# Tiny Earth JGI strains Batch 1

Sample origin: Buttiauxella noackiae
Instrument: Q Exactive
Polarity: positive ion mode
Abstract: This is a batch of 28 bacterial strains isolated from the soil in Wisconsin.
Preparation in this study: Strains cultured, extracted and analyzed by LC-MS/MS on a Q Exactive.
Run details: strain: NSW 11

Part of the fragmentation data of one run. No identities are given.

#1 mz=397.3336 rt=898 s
strong (>30%): 57.072 69.047 69.072 81.072 89.062 95.088 105.073 109.104 121.068 133.089 199.174 331.138 365.144
medium (5-30%): 67.056 70.067 83.052 83.088 87.047 93.039 97.104 107.088 119.089 121.104 163.079 177.116 229.007 366.147 379.322

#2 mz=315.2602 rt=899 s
strong (>30%): 57.072 67.056 69.047 69.072 81.072 83.088 89.062 91.057 95.018 95.088 97.104 105.036 105.072 109.104 121.104 133.089 151.027 153.043 163.079 167.023 169.038 185.034 235.174 237.139 261.154 277.185 303.223 304.306

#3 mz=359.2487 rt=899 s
strong (>30%): 57.072 67.056 69.047 69.072 77.008 81.072 83.088 89.062 91.057 95.018 95.088 97.104 105.073 109.104 119.088 121.104 133.089 151.028 153.043 163.079 167.023 169.039 185.034 199.174 237.139 303.223 321.234
medium (5-30%): 107.088

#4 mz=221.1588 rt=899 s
strong (>30%): 163.079
medium (5-30%): 57.072 58.067 67.056 69.047 69.072 71.088 81.072 83.088 85.103 93.072 95.088 97.104 105.036 105.072 107.088 109.104 111.119 119.088 121.104 123.120 135.120 139.115 149.136 161.099 164.082 175.019 221.158

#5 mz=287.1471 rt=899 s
strong (>30%): 57.072 69.072 81.072 83.088 91.057 95.088 105.072 109.104 163.079 167.023 185.034 237.139
medium (5-30%): 67.056 69.047 71.088 95.018 97.104 105.036 107.088 121.104 123.120 135.120 151.027 169.038 175.019 219.128 235.174 277.185

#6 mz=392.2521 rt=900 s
strong (>30%): 57.072 69.047 69.072 81.072 89.062 95.088 105.073 109.104 119.089 133.089 167.023 169.039 185.034 199.174 365.144
medium (5-30%): 67.056 70.067 83.088 93.039 121.068 121.104 153.043 163.079 177.116 229.007 237.139 366.147 379.322

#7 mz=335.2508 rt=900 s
strong (>30%): 57.072 67.056 69.047 69.072 81.072 83.088 89.062 91.057 95.018 95.088 105.073 109.104 151.027 153.043 163.079 167.023 169.038 185.034 237.139 303.223 304.306 321.234
medium (5-30%): 77.008 97.104 119.088 121.104 133.089 219.128

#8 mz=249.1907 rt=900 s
strong (>30%): 57.072 81.072 95.088 109.104 163.079
medium (5-30%): 58.067 67.056 69.047 69.072 71.088 83.088 85.103 91.057 93.072 97.104 105.036 105.072 107.088 121.104 123.120 133.104 135.120 167.023 175.019 219.128 230.252 235.174 237.138

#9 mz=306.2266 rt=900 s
strong (>30%): 57.072 67.056 69.047 69.072 71.088 81.072 83.088 91.057 93.072 95.018 95.088 97.104 105.072 107.088 109.104 119.088 121.104 123.120 135.120 151.027 153.043 163.079 167.023 169.038 185.034 237.139 303.223 304.306

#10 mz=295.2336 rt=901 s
strong (>30%): 57.072 67.056 69.047 69.072 71.088 81.072 83.088 91.057 93.072 95.018 95.088 97.104 105.072 107.088 109.104 119.088 121.104 123.120 135.120 151.027 163.079 167.023 169.038 185.034 237.138
medium (5-30%): 105.036 153.043 175.019

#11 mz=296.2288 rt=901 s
strong (>30%): 57.072 67.056 69.047 69.072 71.088 81.072 83.088 91.057 95.018 95.088 97.104 105.072 107.088 109.104 119.088 121.104 123.120 135.120 151.027 163.079 167.023 169.038 185.034 237.138
medium (5-30%): 93.072 153.043 175.019 219.128

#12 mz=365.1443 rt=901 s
strong (>30%): 57.072 69.047 69.072 77.008 81.072 83.088 89.062 95.019 95.088 105.073 109.104 119.088 133.089 151.028 153.043 167.023 169.039 185.034 203.096 237.139 303.223 309.140 321.234 365.144
medium (5-30%): 67.056 121.104 199.174 229.007

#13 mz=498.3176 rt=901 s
strong (>30%): 70.067 83.052 89.062 105.073 133.089 199.174 203.096 309.140
medium (5-30%): 57.072 59.051 69.047 72.083 81.072 86.099 87.047 95.088 107.052 109.104 121.068 149.063 163.116 177.116 219.179 229.007 229.160 351.152 365.144 365.204

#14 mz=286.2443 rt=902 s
strong (>30%): 57.072 67.056 69.072 71.088 81.072 83.088 88.078 91.057 95.088 97.104 105.072 106.089 107.052 107.088 109.104 119.088 121.104 123.120 135.120 151.027 163.079 167.023 169.038 185.034 203.096 237.138
medium (5-30%): 69.047 95.018

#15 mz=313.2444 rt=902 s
strong (>30%): 57.072 67.056 69.072 71.088 81.072 83.088 88.078 91.057 95.088 106.089 107.052 109.104 167.023 169.038 185.034 203.096 237.139 303.223
medium (5-30%): 69.047 95.018 105.072 107.088 119.088 121.104 123.120 151.027 304.306 309.140

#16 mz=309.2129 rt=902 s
strong (>30%): 81.072 88.078 95.088 106.089
medium (5-30%): 57.072 67.056 69.047 69.072 70.067 71.088 83.088 91.057 93.072 95.018 97.104 107.052 109.104 119.088 121.104 123.120 151.027 167.023 169.038 185.034 203.096 227.205 237.138 303.223

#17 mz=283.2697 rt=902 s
strong (>30%): 88.078 95.088 106.089
medium (5-30%): 57.072 67.056 69.047 69.072 70.067 71.088 81.072 83.088 91.057 93.072 97.104 107.052 107.088 109.104 119.088 121.104 123.120 135.120 167.023 185.033 203.096 219.128 227.205 237.138 279.237

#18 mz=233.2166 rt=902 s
strong (>30%): 88.078 106.089
medium (5-30%): 57.072 58.067 67.056 69.047 69.072 71.088 81.072 83.051 83.088 85.103 95.088 97.067 97.104 107.088 109.104 119.088 121.104 123.120 125.099 135.120 163.079 175.019 199.173 203.096 227.205 230.252

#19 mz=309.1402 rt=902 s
strong (>30%): 88.078 106.089
medium (5-30%): 57.072 67.057 69.047 69.072 70.068 71.088 81.072 83.088 95.088 97.104 107.052 109.104 119.089 121.104 135.120 151.028 167.023 169.039 185.034 203.096 227.206 237.139 279.238 288.260 304.307 309.140

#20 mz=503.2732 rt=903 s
strong (>30%): 83.052 89.062 203.096 309.140 351.152
medium (5-30%): 57.072 59.051 64.980 69.047 70.067 86.099 87.047 105.073 107.052 113.063 121.068 133.089 149.063 163.116 199.174 204.100 219.179 229.160 230.253 310.144 310.242 365.204 503.273

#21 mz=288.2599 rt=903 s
strong (>30%): 88.078 106.089
medium (5-30%): 57.072 67.056 69.047 69.072 70.067 71.088 81.072 83.088 91.057 93.072 95.088 97.104 107.088 109.104 119.088 121.104 123.120 135.120 149.027 151.027 167.023 185.034 227.205 237.139 279.237 288.259

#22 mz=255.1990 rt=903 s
strong (>30%): 88.078 106.089
medium (5-30%): 57.072 58.067 67.056 69.047 69.072 70.067 71.088 81.072 83.088 95.088 97.104 107.088 109.104 119.088 121.104 123.120 135.120 149.026 227.205 230.252
weak (<5%): 85.103 93.072 107.092 167.022 175.019 219.127

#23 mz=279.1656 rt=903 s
strong (>30%): 88.078 106.089
medium (5-30%): 57.072 67.056 69.047 69.072 70.067 71.088 81.072 83.088 91.057 93.072 95.088 97.104 107.088 109.104 119.088 121.104 123.119 135.120 149.026 167.022 227.205
weak (<5%): 85.103 107.092 153.130 219.127 237.138

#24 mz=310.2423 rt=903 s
strong (>30%): 88.078 106.089
medium (5-30%): 57.072 67.056 69.047 69.072 70.067 71.088 81.072 83.088 91.057 95.088 97.104 109.104 119.088 121.104 123.119 135.120 149.026 167.022 169.038 185.033 227.205 237.138 279.237 288.259 301.147 303.222

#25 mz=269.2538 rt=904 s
strong (>30%): 88.078 106.089 149.026
medium (5-30%): 57.072 58.067 67.056 69.047 69.072 70.067 71.088 81.072 83.088 91.056 95.088 97.103 107.088 109.104 119.088 121.104 123.119 135.119 167.022 219.127 227.205 230.252 235.123 237.138
weak (<5%): 175.019

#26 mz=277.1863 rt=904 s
strong (>30%): 57.072 88.078 106.089 149.026
medium (5-30%): 67.056 69.047 69.072 70.067 71.088 81.072 83.088 91.057 93.072 95.088 97.104 107.088 109.104 119.088 121.104 123.120 135.120 150.030 167.022 219.128 227.205
weak (<5%): 149.136 151.027 237.138

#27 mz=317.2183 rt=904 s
strong (>30%): 88.078 106.089 149.027 301.147
medium (5-30%): 57.072 67.056 69.047 69.072 70.067 71.088 81.072 83.088 91.057 95.018 95.088 97.104 109.104 121.104 123.120 151.027 167.023 169.038 185.034 227.205 237.139 288.259 302.150 303.223

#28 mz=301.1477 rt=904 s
strong (>30%): 57.072 88.078 106.089 149.027 301.147
medium (5-30%): 67.056 69.047 69.072 70.067 71.088 81.072 83.088 91.057 95.088 97.104 107.088 109.104 121.104 123.120 135.120 151.027 167.023 169.038 185.034 227.205 237.139 279.238 288.259

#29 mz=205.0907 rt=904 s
strong (>30%): 57.072 149.026
medium (5-30%): 81.072 88.078 106.089 150.030 163.042
weak (<5%): 69.072 83.088 95.088 98.987 109.104

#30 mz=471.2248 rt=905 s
strong (>30%): 301.148
medium (5-30%): 57.072 69.047 89.062 105.073 302.151 331.138 373.149
weak (<5%): 59.051 70.067 83.052 119.089 133.089 429.213

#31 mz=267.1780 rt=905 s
strong (>30%): 57.072 149.026
medium (5-30%): 69.072 81.072 83.088 95.088 98.986 106.089 109.104 150.030 193.126
weak (<5%): 67.056 71.088 88.078 121.104 123.119 221.121

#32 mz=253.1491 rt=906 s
strong (>30%): 57.072 149.026
medium (5-30%): 81.072 95.088 98.986 150.029 193.126
weak (<5%): 69.072 71.088 83.088 106.089 109.104 123.119 221.121

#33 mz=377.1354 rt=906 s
strong (>30%): 301.148
medium (5-30%): 57.072 69.047 69.072 77.008 81.072 83.088 89.062 95.019 95.088 105.073 109.104 151.028 153.043 167.023 169.039 185.034 199.174 237.139 289.160 302.151 321.234
weak (<5%): 59.051 133.089 229.007 230.253 279.060 331.195

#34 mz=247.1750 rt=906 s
strong (>30%): 57.072 98.987 149.026
medium (5-30%): 69.072 81.072 83.088 95.088 109.104 150.030 193.126 221.121
weak (<5%): 67.056 69.047 71.088 91.057 97.104 106.089 121.104 123.119 155.050 219.106 230.252

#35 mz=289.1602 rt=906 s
strong (>30%): 57.072 98.987 149.026
medium (5-30%): 67.056 69.072 71.088 81.072 83.088 88.078 89.062 91.057 95.088 97.104 105.072 106.089 109.104 121.104 123.120 135.120 151.027 155.050 167.022 169.038 185.033 193.126 219.128 221.122 237.138

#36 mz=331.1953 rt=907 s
strong (>30%): 57.072 81.072 91.057 95.088 151.028 167.023 169.038 185.034 237.139 301.147 321.234
medium (5-30%): 67.056 69.047 69.072 71.088 83.088 88.078 95.018 105.073 106.089 109.104 121.104 153.043 199.174 299.225 302.151 303.223 304.306

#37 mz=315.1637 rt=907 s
strong (>30%): 57.072 69.072 71.088 81.072 83.088 89.062 91.057 95.088 98.987 105.073 109.104 149.027 151.027 167.023 169.038 185.034 237.139 301.147 303.223
medium (5-30%): 67.056 69.047 95.018 106.089 121.104 123.120 153.043 299.225 304.306

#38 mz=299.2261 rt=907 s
strong (>30%): 57.072 98.987 149.027
medium (5-30%): 67.056 69.047 69.072 71.088 81.072 83.088 89.062 91.057 93.072 95.018 95.088 97.104 105.072 106.089 107.088 109.104 121.104 123.120 151.027 153.043 167.023 169.038 185.034 237.139 299.225

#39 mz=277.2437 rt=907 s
strong (>30%): 57.072 98.987 149.027
medium (5-30%): 67.056 69.047 69.072 71.088 81.072 83.088 89.062 91.057 95.018 95.088 97.104 105.072 106.089 107.088 109.104 121.104 123.120 135.120 151.027 167.023 169.038 185.034 193.126 221.122 237.139

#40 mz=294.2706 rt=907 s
strong (>30%): 57.072 81.072 91.057 95.088 98.987 109.104 149.027 237.139
medium (5-30%): 67.056 69.047 69.072 71.088 83.088 85.104 89.062 93.072 95.018 97.104 105.072 106.089 107.088 121.104 123.120 135.120 151.027 167.023 169.038 185.034

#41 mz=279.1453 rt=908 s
strong (>30%): 57.072 81.072 91.057 95.088 98.987 109.104 149.027 237.139
medium (5-30%): 67.057 69.047 69.072 71.088 77.008 83.088 85.104 89.062 95.019 97.104 105.073 107.088 121.104 123.120 135.120 151.028 167.023 169.039 185.034 219.128

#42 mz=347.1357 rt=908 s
strong (>30%): 57.072 69.072 81.072 91.057 95.019 95.088 105.073 109.104 151.028 153.043 167.023 169.039 185.034 237.139 301.148 303.223 321.234 335.132
medium (5-30%): 67.056 69.047 71.088 77.008 83.088 89.062 97.104 121.104 149.027 304.306

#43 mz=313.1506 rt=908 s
strong (>30%): 57.072 91.057 95.088 149.027
medium (5-30%): 67.056 69.047 69.072 71.088 81.072 83.088 89.062 95.018 97.104 98.987 105.073 107.088 109.104 121.104 123.120 151.027 153.043 167.023 169.038 185.034 237.139 299.225 301.147 303.223

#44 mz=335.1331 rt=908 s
strong (>30%): 91.057 185.034 237.139 335.132
medium (5-30%): 57.072 67.056 69.047 69.072 71.088 77.008 81.072 83.088 95.018 95.088 97.104 105.073 109.104 121.104 149.027 151.028 153.043 167.023 169.038 299.226 301.147 303.223 304.306 321.234

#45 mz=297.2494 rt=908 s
strong (>30%): 91.057 149.027
medium (5-30%): 57.072 67.056 69.072 71.088 81.072 83.088 89.062 92.060 95.018 95.088 97.104 98.987 109.104 167.023 185.034 237.139
weak (<5%): 69.047 93.072 105.073 107.088 121.104 123.120 135.120 150.030 151.027 169.038

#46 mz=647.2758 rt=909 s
strong (>30%): 335.133
medium (5-30%): 70.067 86.099 89.062 91.057 253.081 279.060 297.071 336.136
weak (<5%): 57.072 58.963 64.980 72.083 105.073 133.089 301.148 371.105

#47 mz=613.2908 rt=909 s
strong (>30%): 335.133
medium (5-30%): 70.067 91.057 336.136
weak (<5%): 89.062 253.081 279.060 297.071

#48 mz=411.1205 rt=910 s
strong (>30%): 91.057 335.132
medium (5-30%): 336.136
weak (<5%): 279.060

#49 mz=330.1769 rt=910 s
strong (>30%): 91.056 149.026
medium (5-30%): 92.060
weak (<5%): 57.072 81.072 95.088 109.104

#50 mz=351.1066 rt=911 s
strong (>30%): 91.057 335.132
medium (5-30%): 81.072 92.060 95.088 149.027 336.135
weak (<5%): 57.072 67.056 69.072 71.088 83.088 89.062 97.104 109.104

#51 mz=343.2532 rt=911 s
strong (>30%): 91.057 335.132
medium (5-30%): 57.072 69.072 81.072 83.088 92.060 95.088 109.104 149.027 336.135
weak (<5%): 67.056 71.088 85.104 89.062 97.104 105.072 123.120 167.023 169.038 185.034 237.139 337.242
